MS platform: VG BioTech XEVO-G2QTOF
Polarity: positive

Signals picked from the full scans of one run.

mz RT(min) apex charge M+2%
84.044 1.45 1.6e2 - -
145.029 2.71 1.5e2 - -
499.134 2.91 1.0e2 - -
692.187 2.91 6.7e1 - -
129.057 3.12 7.9e1 - -
171.078 3.37 2.2e2 - -
303.051 3.92 4.7e3 1 -
85.028 3.92 1.2e2 - -
465.101 3.93 3.5e2 - -
287.056 4.19 4.5e3 1 -
145.052 4.20 1.3e2 - -
191.142 4.30 4.4e1 - -
165.126 4.31 1.4e2 - -
588.252 4.53 6.0e1 - -
123.081 4.63 3.3e2 - -
122.028 4.63 1.4e2 - -
159.078 4.63 7.7e1 - -
210.157 4.69 2.8e2 - -
133.098 4.73 6.0e2 - -
327.241 4.95 5.9e1 - -
93.069 4.95 3.3e1 - -
197.137 4.96 4.4e1 - -
269.190 4.97 5.1e1 - -
143.081 5.05 2.0e1 - -
572.264 5.20 2.4e2 - -
169.084 5.23 1.7e2 - -
283.172 5.24 2.6e2 - -
486.258 5.33 5.3e2 - -
185.081 5.33 3.5e2 - -
449.230 5.39 2.4e2 - -
169.085 5.42 1.3e3 - -
485.255 5.49 6.1e2 - -
468.242 5.49 9.3e1 1 -
170.093 5.49 6.8e1 - -
1201.457 5.50 1.8e3 - -
504.267 5.50 2.3e2 - -
1204.451 5.50 2.0e2 - -
583.233 5.52 3.0e2 - -
1103.524 5.52 5.4e1 - -
486.250 5.56 1.5e2 - -
299.169 5.57 9.5e1 - -
1005.502 5.57 4.6e1 - -
123.080 5.70 5.4e1 - -
169.086 5.71 7.4e2 - -
423.292 5.75 4.5e2 - -
169.085 5.88 1.1e3 - -
471.272 6.23 8.0e1 - -
423.287 6.72 1.3e3 1 -
405.276 6.73 1.9e2 - -
142.121 11.03 2.6e2 - -
149.931 11.91 1.6e2 - -
97.969 13.12 2.3e2 - -
113.962 13.19 7.4e1 - -
